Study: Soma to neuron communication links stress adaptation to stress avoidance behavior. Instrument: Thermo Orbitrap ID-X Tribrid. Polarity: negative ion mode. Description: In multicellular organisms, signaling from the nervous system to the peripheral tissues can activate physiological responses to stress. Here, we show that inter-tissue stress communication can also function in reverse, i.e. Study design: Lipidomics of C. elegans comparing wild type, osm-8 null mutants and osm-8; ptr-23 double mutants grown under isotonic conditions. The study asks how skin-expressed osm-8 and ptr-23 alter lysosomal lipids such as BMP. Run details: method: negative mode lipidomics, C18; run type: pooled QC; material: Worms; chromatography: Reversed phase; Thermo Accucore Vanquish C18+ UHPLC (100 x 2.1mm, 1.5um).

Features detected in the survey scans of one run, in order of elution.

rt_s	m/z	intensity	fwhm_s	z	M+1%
1160	966.7880	2.3e5	6	1	91
1160	953.7758	6.7e4	12	-	-
1162	728.6323	3.8e5	6	-	-
1162	961.7700	7.9e4	17	1	73
1162	332.1430	5.7e4	105	-	-
1162	549.2915	5.5e4	98	-	-
1162	529.2649	5.3e4	31	-	-
1162	299.2226	5.0e4	99	-	-
1163	755.6974	3.6e5	5	-	-
1163	1006.7828	3.1e5	6	1	68
1163	724.6727	1.9e5	6	-	-
1165	931.7593	1.4e5	9	1	57
1165	981.7709	1.3e5	14	-	-
1165	868.6783	1.2e5	6	1	65
1166	466.3102	1.1e5	132	-	-
1166	371.2435	4.8e4	138	-	-
1168	978.7877	1.4e5	6	1	63
1168	327.2539	9.9e4	173	-	-
1168	1497.9796	8.3e4	12	1	83
1168	1019.7867	5.3e4	17	-	-
1168	455.2647	5.0e4	50	-	-
1170	980.7667	2.0e5	14	-	-
1170	680.6550	1.1e5	8	-	-
1170	952.7724	9.9e4	6	-	-
1171	842.6630	2.5e5	8	1	46
1171	725.6408	2.3e5	5	-	-
1171	346.2595	1.5e5	96	-	-
1171	399.2748	5.3e4	126	-	-
1171	471.2596	5.2e4	55	-	-
1171	748.4856	4.8e4	6	2	82
1173	787.6772	3.7e5	5	-	-
1173	761.4934	1.4e5	9	2	94
1173	297.0469	1.4e5	6	-	-
1173	973.7700	9.3e4	17	1	72
1173	708.6507	6.2e4	6	-	-
1173	501.2702	5.7e4	69	-	-
1173	401.2541	5.5e4	98	-	-
1173	273.1706	4.8e4	133	-	-
1173	457.2075	4.7e4	69	-	-
1174	980.8030	2.2e5	8	1	62
1174	329.2332	7.1e4	145	-	-
1176	945.7741	1.3e5	15	1	68
1177	992.8032	2.7e5	14	1	62
1177	723.6138	1.7e5	11	1	60
1177	954.7877	1.5e5	6	1	67
1177	957.7734	1.0e5	9	-	-
1177	389.2911	9.8e4	155	-	-
1177	956.7638	5.6e4	29	-	-
1179	774.5010	1.7e5	9	2	105
1179	353.1965	6.7e4	153	-	-
1179	339.1445	5.7e4	129	-	-
1180	1022.8132	2.0e5	9	1	53
1180	432.2316	4.8e4	34	-	-
1182	856.6785	4.5e5	6	1	43
1182	968.7660	2.1e5	8	1	66
1182	583.5123	1.5e5	6	-	-
1182	257.2397	8.6e4	114	-	-
1182	987.7850	7.4e4	17	1	77
1183	798.7181	3.1e5	5	1	53
1183	493.4985	2.4e5	9	1	36
1183	967.7585	6.2e4	8	-	-
1183	905.7439	6.1e4	12	-	-
1183	313.2018	5.4e4	131	-	-
1185	1044.7978	1.3e5	6	1	51
1185	309.2797	5.5e4	101	-	-
1186	313.0783	4.2e5	6	-	-
1186	1046.6878	3.4e5	6	1	62
1186	850.4158	2.5e5	6	-	-
1186	1020.7983	2.2e5	8	1	72
1186	737.6294	2.1e5	6	1	60
1186	365.2669	1.9e5	123	1	26
1186	933.7748	1.8e5	8	-	-
1186	311.2954	1.4e5	81	-	-
1186	943.7592	1.1e5	8	1	61
1186	727.6566	1.1e5	8	-	-
1186	971.7884	9.9e4	14	1	64
1186	357.2278	6.5e4	142	-	-
1186	374.1897	6.1e4	110	-	-
1186	254.2204	5.3e4	111	-	-
1186	325.3110	5.2e4	55	-	-
1186	429.3037	5.0e4	81	-	-
1186	728.5591	4.9e4	41	-	-
1186	403.3063	4.8e4	86	-	-
1188	465.3069	4.6e5	134	-	-
1188	754.6923	4.3e5	6	1	48
1188	766.6920	2.1e5	6	1	46
1188	836.4538	1.9e5	6	-	-
1188	369.3006	1.0e5	206	-	-
1188	355.2850	7.0e4	85	-	-
1188	270.2518	6.1e4	98	-	-
1188	463.3452	5.3e4	49	-	-
1188	591.6081	5.1e4	27	-	-
1188	393.2126	4.8e4	67	-	-
1188	507.2444	4.7e4	23	-	-
1189	919.7589	9.8e4	11	-	-
1189	1033.8017	9.1e4	11	-	-
1189	975.7852	8.3e4	23	1	83
1189	283.2725	5.7e4	100	-	-
1189	369.2642	5.2e4	66	-	-
1191	994.8181	2.5e5	12	1	66
1191	980.8033	2.0e5	12	1	69
1191	870.6943	1.3e5	6	1	46
1191	763.0031	6.0e4	9	-	-
1191	295.2277	6.0e4	111	-	-
1192	958.7776	6.2e4	30	-	-
1194	1017.8053	8.8e4	21	-	-
1194	931.7594	7.7e4	12	1	80
1194	989.7994	5.7e4	17	-	-
1195	313.0783	3.7e5	6	-	-
1195	959.7903	1.9e5	8	1	48
1195	297.0470	1.8e5	9	-	-
1195	1006.8193	1.6e5	6	1	65
1197	996.7981	3.9e5	15	1	71
1197	798.7183	3.6e5	6	-	-
1197	983.8225	8.4e4	12	-	-
1197	283.2554	7.9e4	49	-	-
1197	934.7788	7.8e4	6	-	-
1198	978.7864	8.9e4	6	-	-
1198	970.7811	5.9e4	9	-	-
1200	417.3217	1.6e5	102	-	-
1200	1034.8141	8.8e4	8	1	69
1202	888.5413	3.7e5	6	-	-
1202	768.7076	3.0e5	6	1	50
1202	864.4849	2.0e5	8	1	46
1202	1008.8341	1.7e5	8	-	-
1203	947.7900	1.8e5	6	1	60
1203	277.1807	1.5e5	140	-	-
1203	982.8179	1.4e5	12	-	-
1203	973.8056	1.2e5	11	1	66
1203	891.7278	4.7e4	9	-	-
1205	1022.8141	4.6e5	8	1	60
1205	313.0783	3.0e5	6	-	-
1205	986.7075	1.4e5	6	-	-
1205	391.2882	7.9e4	86	-	-
1205	985.8045	6.9e4	9	1	48
1205	468.2812	6.4e4	69	-	-
1205	981.7743	6.3e4	8	-	-
1206	966.7875	7.8e4	8	1	68
1206	271.2277	6.6e4	156	-	-
1206	867.7065	6.3e4	6	-	-
1208	521.5299	8.3e4	20	1	52
1208	948.6919	5.4e4	12	-	-
1209	507.5141	4.3e5	6	1	41
1209	996.8339	3.5e5	6	1	68
1209	290.9686	1.7e5	81	-	-
1209	962.8093	8.5e4	14	-	-
1209	961.8055	8.4e4	6	-	-
1209	783.7267	6.5e4	11	-	-
1209	283.2744	5.7e4	78	-	-
1211	955.7592	8.5e4	8	-	-
1211	971.7892	7.2e4	9	-	-
1211	935.7894	6.1e4	11	-	-
1212	1010.8137	3.7e5	8	1	66
1212	968.8029	8.6e4	8	1	78
1212	314.0097	6.9e4	55	-	-
1214	1018.8194	2.2e5	6	1	69
1214	701.5935	8.7e4	51	1	54
1214	893.7214	8.1e4	6	-	-
1214	299.2014	8.1e4	94	-	-
1214	974.7076	6.3e4	11	1	89
1214	399.3295	5.5e4	92	-	-
1214	270.2154	4.7e4	30	-	-
1215	978.4623	4.6e5	6	1	54
1215	752.7128	4.0e5	6	1	59
1215	1102.7516	3.9e5	6	1	56
1215	980.8033	3.7e5	9	1	71
1215	1074.7202	2.9e5	6	-	-
1215	775.6119	1.9e5	77	1	63
1215	263.9496	1.5e5	43	-	-
1215	369.2826	1.2e5	78	-	-
1215	297.2797	1.1e5	150	-	-
1215	385.3139	9.7e4	87	-	-
1215	256.1997	8.4e4	14	-	-
1215	962.7084	7.6e4	8	1	67
1215	346.1584	6.8e4	24	-	-
1215	341.2693	6.2e4	113	-	-
1215	960.7935	5.9e4	8	-	-
1215	777.5906	5.5e4	44	1	59
1215	267.1600	5.3e4	45	-	-
1215	538.3486	5.2e4	81	-	-
1215	418.3251	4.9e4	81	-	-
1217	297.0469	1.4e5	41	-	-
1217	969.7752	1.2e5	8	-	-
1217	463.3277	1.2e5	101	-	-
1217	1036.8292	1.0e5	9	1	64
1217	341.9656	9.7e4	70	-	-
1217	987.8221	5.4e4	8	-	-
1218	1006.8187	1.5e5	11	-	-
1218	311.1862	1.3e5	105	-	-
1218	258.0229	7.4e4	55	-	-
1218	1020.8338	6.9e4	18	-	-
1218	301.2171	6.2e4	174	-	-
1218	905.7435	6.0e4	12	-	-
1220	982.8186	2.3e5	11	-	-
1220	907.7369	9.5e4	11	1	66
1220	467.3025	7.2e4	100	-	-
1221	950.7074	6.3e4	9	-	-
1221	931.7592	5.1e4	9	-	-
1223	1008.8343	2.9e5	6	1	74
1224	983.8220	1.6e5	11	-	-
1224	537.3464	1.2e5	162	-	-
1224	975.8217	8.3e4	8	-	-
1224	955.7798	7.1e4	8	-	-
1224	299.2589	7.0e4	170	-	-
1224	919.7595	5.2e4	9	-	-
1226	1024.8296	6.5e4	11	1	60
1226	938.7077	4.8e4	11	-	-
1230	1022.8499	6.1e4	11	1	45
1230	283.2559	5.9e4	18	-	-
1234	1008.8345	1.4e5	5	1	62
1234	391.3146	6.3e4	98	-	-
1234	549.5613	4.8e4	11	-	-
1235	535.5456	1.5e5	8	1	46
1235	325.1654	1.2e5	109	-	-
1235	263.9397	6.5e4	41	-	-
1236	949.7486	9.9e4	7	1	68
1236	952.7229	6.5e4	7	1	70
1241	932.8273	1.6e5	5	1	63
1241	963.7640	7.4e4	7	1	74
1242	983.8111	7.7e4	10	1	55
1243	920.5472	4.8e4	5	-	-
1244	937.7706	2.4e5	10	1	68
1245	951.7637	6.2e4	7	1	77
1250	996.5787	9.2e4	3	-	-
1250	937.5367	5.1e4	3	1	80
1250	913.7486	5.0e4	4	1	76
1251	977.7797	8.6e4	4	1	57
1251	916.8322	6.2e4	3	1	77
1253	927.7643	7.6e4	4	1	64
1254	960.8581	4.9e4	6	1	73
1256	889.7488	6.0e4	3	1	40
1256	953.7795	5.8e4	4	1	48
1259	901.7487	7.6e4	4	1	74
1260	965.8013	2.6e5	8	1	70
1262	915.7644	1.3e5	4	1	70
1262	941.7800	5.8e4	3	1	61
1264	929.7800	1.0e5	4	1	68
1266	903.7643	5.4e4	4	1	67
1266	955.7955	4.9e4	4	1	65
1268	917.7800	7.9e4	3	1	61
1272	993.8321	2.6e5	7	1	65
1273	943.7953	1.5e5	3	1	71
1275	990.6253	2.4e5	4	1	62
1275	957.8110	1.1e5	8	1	69
1277	931.7957	8.6e4	3	1	56
1279	286.0359	6.6e4	96	-	-
1280	945.8111	6.2e4	5	1	64
1280	287.9838	5.9e4	8	-	-
1281	1021.8635	2.1e5	6	1	66
1281	341.1453	4.7e4	125	-	-
1282	289.9980	1.5e5	174	-	-
1283	971.8266	1.3e5	4	1	74
1284	1018.6567	1.1e5	4	1	59
1285	289.9924	1.8e5	197	-	-
1285	305.9866	8.3e4	32	-	-
1287	959.8266	6.7e4	4	1	75
1287	287.9842	4.7e4	7	-	-
1290	350.0094	1.7e5	34	1	11
1290	293.1755	3.9e5	252	-	-
1290	285.9996	3.2e5	234	-	-
1292	310.2021	2.3e5	53	-	-
1292	474.9637	5.1e4	100	-	-
1293	294.1788	7.4e4	111	-	-
1293	287.9837	5.3e4	10	-	-
1293	289.0303	9.8e4	50	-	-
1293	288.0025	5.6e4	25	-	-
1294	353.1963	5.5e4	36	-	-
1295	283.2547	5.6e4	11	-	-
1297	432.9531	8.3e4	132	-	-
1297	990.8325	5.3e4	5	1	63
1300	265.9466	8.1e4	41	-	-
1300	263.9496	2.3e5	66	-	-
1300	372.9714	7.2e4	127	-	-
1300	287.9842	5.2e4	21	-	-
1303	311.1862	1.2e5	93	-	-
1303	1222.0418	1.2e5	7	1	88
1304	1004.8483	6.2e4	6	-	-
1305	283.2542	5.9e4	17	-	-
1307	1018.8637	5.9e4	5	1	72
1307	290.9686	3.4e5	136	-	-
1309	285.2710	1.3e5	271	-	-
1310	1304.1659	1.4e5	4	1	99
1311	1307.1377	7.6e4	4	1	102
1311	283.2724	7.1e4	29	-	-
1312	1250.0733	1.3e5	7	-	-
1313	311.2953	9.3e4	193	1	27
1313	417.3217	1.7e5	279	-	-
1313	507.3538	1.3e5	289	-	-
1313	341.9656	1.1e5	109	-	-
1313	1251.0767	1.1e5	7	-	-
1313	473.2176	5.4e4	139	-	-
1313	270.2517	4.8e4	150	-	-
1317	1046.8960	4.8e4	6	1	66
1323	385.3140	6.3e4	210	-	-
1323	292.1916	1.0e5	429	-	-
1323	1278.1043	5.2e4	7	1	79
1324	292.0248	5.9e4	293	-	-
1328	346.2594	1.9e5	280	-	-
1328	418.3251	5.0e4	147	-	-
1333	265.1478	6.7e4	228	-	-
1333	283.2549	6.2e4	26	-	-
1334	389.2918	9.3e4	252	-	-
1335	299.2589	5.4e4	242	-	-
1336	283.2743	7.0e4	74	-	-
1338	283.2559	7.5e4	7	-	-
1339	391.3055	8.6e4	267	-	-
1340	391.3145	7.6e4	279	-	-
1344	301.2170	6.7e4	264	-	-
1344	297.9890	5.6e4	147	-	-
1344	283.2542	5.6e4	17	-	-
1350	325.1841	5.8e4	262	-	-
1351	283.2551	5.7e4	26	-	-
1354	369.2826	8.4e4	213	-	-
1356	299.2014	9.5e4	270	-	-
1358	283.2546	6.9e4	29	-	-
1367	347.2628	4.9e4	98	-	-
1370	277.1806	1.6e5	287	-	-
1371	311.1684	6.1e4	268	-	-
1375	283.2558	5.7e4	7	-	-
1377	275.1650	5.3e4	143	-	-
1377	283.2558	5.3e4	6	-	-
1386	283.2557	7.2e4	6	-	-
1387	283.2742	5.9e4	54	-	-
1388	283.2543	6.2e4	9	-	-
1392	613.5591	5.0e4	225	-	-
1392	387.9555	5.8e4	199	-	-
1393	283.2558	5.5e4	4	-	-
1396	257.2398	6.7e4	177	-	-
1401	283.2543	5.3e4	13	-	-
1404	265.0480	1.7e5	276	-	-
1409	283.2737	5.2e4	13	-	-
1414	283.2545	5.8e4	8	-	-
1419	283.2549	5.3e4	30	-	-
1423	463.3454	7.2e4	260	-	-
1423	283.2744	4.7e4	19	-	-
1433	283.2556	5.1e4	8	-	-
1438	283.2551	5.5e4	16	-	-
1445	283.2604	1.4e5	4	-	-
1448	283.2557	4.8e4	4	-	-
1456	451.3245	1.1e5	271	-	-
1457	283.2742	5.3e4	42	-	-
1460	283.2544	4.9e4	10	-	-
1471	283.2552	5.2e4	13	-	-
1477	283.2742	5.0e4	21	-	-
1477	683.1004	7.5e4	337	-	-
1490	283.2558	5.4e4	11	-	-
1496	283.2539	4.9e4	16	-	-
1519	283.2558	5.5e4	16	-	-
1519	392.9746	6.3e4	138	-	-
1532	337.2358	1.8e5	257	-	-
1534	365.2669	3.1e5	244	-	-
1537	366.2702	7.5e4	218	-	-
1540	419.2386	6.6e4	192	-	-
1544	283.2550	5.1e4	15	-	-
1545	307.9974	1.2e5	150	-	-
1546	283.2554	5.4e4	14	-	-
1552	474.9776	5.1e4	49	-	-
1552	447.2699	1.1e5	186	-	-
1556	529.2732	5.1e4	72	-	-
1557	283.2558	5.4e4	6	-	-
1561	452.0158	5.8e4	119	1	22
1563	285.0354	1.6e5	221	-	-
1567	365.9557	7.1e4	159	-	-
1567	390.0002	1.6e5	156	-	-
1568	367.0383	2.0e5	205	-	-
1568	362.9812	9.6e4	156	-	-
1571	280.9785	9.0e4	141	-	-
1571	447.9588	4.7e4	100	-	-
1579	531.0444	9.0e4	97	-	-
1579	255.0483	6.3e4	8	-	-
1580	472.0032	1.5e5	89	-	-
1580	449.0413	1.5e5	181	-	-
1580	369.9969	1.1e5	246	-	-
1580	619.0192	1.1e5	6	-	-
1580	350.1604	8.7e4	18	1	23
1580	613.0475	7.6e4	7	-	-
1580	444.9842	6.6e4	120	-	-
1580	563.9851	6.2e4	4	-	-
1580	695.0504	6.1e4	3	-	-
1580	526.9876	5.2e4	8	-	-
1581	797.0404	2.8e5	5	-	-
1581	291.0072	2.1e5	6	-	-
1581	373.0100	2.1e5	6	-	-
1581	317.9765	2.0e5	7	-	-
1581	481.9820	2.0e5	6	-	-
1581	537.0162	1.7e5	6	-	-
1581	316.9786	1.5e5	6	-	-
1581	480.9845	1.5e5	6	-	-
1581	398.9814	1.5e5	7	-	-
1581	554.0064	1.5e5	7	-	-
1581	455.0131	1.4e5	6	-	-
1581	399.9791	1.3e5	7	-	-
1581	299.0059	1.1e5	8	-	-
1581	567.0058	1.1e5	5	-	-
1581	449.2388	9.9e4	7	-	-
1581	562.9875	9.7e4	6	-	-
1581	701.0221	9.3e4	4	-	-
1581	403.0206	8.7e4	8	-	-
1581	321.0177	8.6e4	7	-	-
1581	636.0093	8.4e4	6	-	-
